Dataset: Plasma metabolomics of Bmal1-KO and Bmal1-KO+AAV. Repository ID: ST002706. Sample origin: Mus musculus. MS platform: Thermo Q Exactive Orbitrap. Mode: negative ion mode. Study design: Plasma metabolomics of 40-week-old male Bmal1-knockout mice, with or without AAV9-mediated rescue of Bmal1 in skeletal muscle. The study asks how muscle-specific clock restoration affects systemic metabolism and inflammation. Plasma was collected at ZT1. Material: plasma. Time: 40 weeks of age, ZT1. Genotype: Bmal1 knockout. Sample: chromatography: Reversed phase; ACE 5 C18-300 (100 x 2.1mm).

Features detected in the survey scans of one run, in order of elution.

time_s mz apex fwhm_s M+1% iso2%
46 355.842 6.9e5 1 - -
46 255.898 6.8e5 2 - -
46 359.836 6.1e5 1 - -
46 375.810 6.0e5 1 - -
46 320.935 5.2e5 3 - -
46 276.953 5.0e5 2 - -
46 452.825 4.4e5 2 - -
46 394.867 4.2e5 1 - -
46 361.833 4.0e5 2 - -
46 378.894 4.0e5 2 - -
46 387.790 4.0e5 2 - -
46 331.829 3.5e5 1 - -
46 343.861 3.3e5 2 - -
46 189.004 2.9e5 3 - -
46 570.741 1.9e5 1 - -
46 199.936 8.3e5 2 - -
46 186.829 7.1e5 3 - -
46 269.929 7.0e5 2 - -
46 257.896 6.3e5 1 - -
46 287.900 6.3e5 1 - -
46 389.787 6.0e5 2 - -
46 209.030 5.3e5 1 - -
46 271.004 5.2e5 1 - -
46 447.746 5.1e5 2 - -
46 301.877 4.9e5 1 - -
46 364.894 4.7e5 2 - -
46 233.043 4.2e5 2 - -
46 454.823 2.1e5 1 - -
46 278.949 2.0e5 2 - -
46 468.800 2.0e5 1 - -
46 327.887 1.7e5 2 - -
46 199.019 9.2e5 2 - -
46 221.029 8.8e5 2 - -
46 227.945 8.1e5 2 - -
46 157.008 6.7e5 2 - -
46 285.903 6.6e5 1 - -
46 229.012 6.4e5 2 - -
46 336.909 5.8e5 2 - -
46 290.962 5.5e5 3 - -
46 362.898 4.6e5 2 - -
46 181.038 4.2e5 2 - -
46 271.926 4.0e5 2 - -
46 128.035 4.0e5 1 - -
46 214.764 3.9e5 3 - -
46 224.049 3.6e5 1 - -
46 219.044 3.2e5 3 - -
46 510.785 2.0e5 2 - -
46 329.831 1.8e5 1 - -
46 146.059 1.5e5 2 - -
47 245.042 8.3e5 4 - -
47 348.920 7.9e5 4 - -
47 346.924 7.9e5 3 - -
47 191.986 7.4e5 2 - -
47 154.928 6.6e5 2 - -
47 96.969 6.2e5 3 - -
47 318.937 5.9e5 2 - -
47 334.912 4.9e5 2 - -
47 243.025 4.6e5 1 - -
47 126.987 4.4e5 3 - -
47 133.014 2.2e5 3 - -
47 105.019 2.0e5 2 - -
47 366.892 1.9e5 2 - -
47 396.864 1.8e5 2 - -
47 277.033 6.8e5 2 - -
47 229.942 4.5e5 1 - -
47 205.963 4.2e5 1 - -
47 213.967 4.1e5 2 - -
47 376.895 3.1e5 1 - -
47 217.361 5.6e5 1 - -
47 249.019 4.6e5 1 - -
47 211.001 4.1e5 1 - -
47 281.003 4.0e5 1 - -
47 345.859 4.2e5 2 - -
47 286.060 3.4e5 2 - -
47 111.008 1.4e5 5 - -
47 288.965 7.3e5 3 - -
47 205.052 3.9e5 2 - -
47 156.925 3.0e5 2 - -
47 548.554 1.5e5 1 - -
48 337.124 7.5e5 2 - -
48 425.065 4.1e5 1 - -
48 275.054 3.7e5 1 - -
48 462.645 3.0e5 4 - -
48 187.038 6.0e5 2 - -
48 215.302 3.6e5 3 - -
48 547.167 3.5e5 1 - -
48 300.979 3.4e5 1 - -
48 225.986 3.3e5 3 - -
48 403.082 2.9e5 1 - -
48 210.954 2.8e5 3 - -
48 261.982 2.7e5 1 - -
48 253.009 2.6e5 2 - -
48 550.553 1.8e5 3 - -
48 436.634 1.4e5 2 - -
48 71.013 9.2e5 1 - -
48 103.003 6.1e5 4 - -
48 207.050 5.8e5 4 - -
48 407.989 4.4e5 2 - -
48 226.064 4.1e5 3 - -
48 409.986 3.8e5 3 - -
48 240.033 3.6e5 2 - -
48 594.535 3.5e5 3 - -
48 416.895 3.2e5 1 - -
48 590.542 3.1e5 1 - -
48 472.626 2.8e5 1 - -
48 532.581 2.7e5 1 - -
48 610.509 1.6e5 3 - -
48 350.031 8.4e5 2 - -
48 323.078 5.2e5 2 - -
48 220.036 4.4e5 3 - -
48 162.048 2.8e5 2 - -
48 552.549 1.2e5 2 - -
48 182.950 5.7e5 4 - -
48 259.051 5.0e5 2 - -
48 398.695 2.7e5 2 - -
48 274.791 1.2e5 4 - -
48 71.013 8.2e5 1 - -
48 425.961 3.1e5 2 - -
48 175.072 2.9e5 3 - -
48 423.963 2.9e5 1 - -
48 138.970 2.4e5 4 - -
48 465.948 2.2e5 2 - -
48 368.002 1.2e5 2 - -
49 199.969 8.5e5 4 - -
49 352.028 4.7e5 2 - -
49 467.945 2.9e5 2 - -
49 483.919 2.8e5 2 - -
49 481.922 2.0e5 2 - -
49 258.056 7.2e5 5 - -
49 298.981 5.0e5 3 - -
49 204.004 4.4e5 3 - -
49 120.012 3.1e5 2 - -
49 358.937 2.8e5 3 - -
49 279.089 2.8e5 2 - -
49 337.095 2.0e5 2 - -
49 608.512 1.9e5 5 - -
49 90.027 1.8e5 7 - -
49 469.942 1.7e5 1 - -
49 263.023 6.0e5 4 - -
49 302.101 4.2e5 2 - -
49 121.944 3.8e5 3 - -
49 171.006 2.4e5 2 - -
49 414.899 2.3e5 2 - -
49 250.018 2.3e5 3 - -
49 181.060 2.2e5 1 - -
49 516.607 1.8e5 2 - -
49 115.088 1.4e5 2 - -
49 539.810 1.4e5 2 - -
49 248.021 4.5e5 3 - -
49 340.966 4.1e5 3 - -
49 474.854 2.0e5 3 - -
49 400.922 1.9e5 3 - -
49 483.850 1.9e5 2 - -
49 485.916 1.6e5 1 - -
49 439.868 1.6e5 2 - -
49 351.958 1.6e5 2 - -
49 456.653 1.2e5 2 - -
49 479.856 1.2e5 2 - -
49 71.013 8.3e5 2 - -
49 347.964 4.5e5 3 - -
49 349.960 4.3e5 3 - -
49 356.940 3.8e5 3 - -
49 363.938 3.7e5 3 - -
49 354.152 2.9e5 2 - -
49 315.094 2.9e5 2 - -
49 407.919 2.5e5 2 - -
49 520.603 1.9e5 5 - -
49 164.028 1.4e5 3 - -
49 446.671 1.4e5 2 - -
49 381.910 1.4e5 2 - -
49 472.857 1.3e5 2 - -
49 497.826 1.2e5 2 - -
49 220.007 1.2e5 1 - -
49 88.004 1.2e5 2 - -
49 574.567 1.1e5 2 - -
50 164.039 5.3e5 2 - -
50 272.054 2.9e5 4 - -
50 423.893 2.8e5 3 - -
50 342.963 2.7e5 3 - -
50 307.114 2.4e5 2 - -
50 229.048 1.8e5 2 - -
50 175.085 1.8e5 2 - -
50 405.922 1.7e5 2 - -
50 239.114 1.5e5 2 - -
50 322.083 1.3e5 2 - -
50 141.980 1.3e5 2 - -
50 146.966 1.2e5 2 - -
50 344.101 1.2e5 1 - -
50 144.030 1.2e5 1 - -
50 532.812 1.1e5 1 - -
50 290.005 8.5e5 3 - -
50 187.019 7.4e5 3 - -
50 365.935 4.3e5 2 - -
50 194.985 3.1e5 2 - -
50 307.976 3.1e5 3 - -
50 421.896 2.1e5 3 - -
50 481.852 2.0e5 2 - -
50 186.025 1.6e5 3 - -
50 444.674 1.5e5 5 - -
50 220.983 1.4e5 2 - -
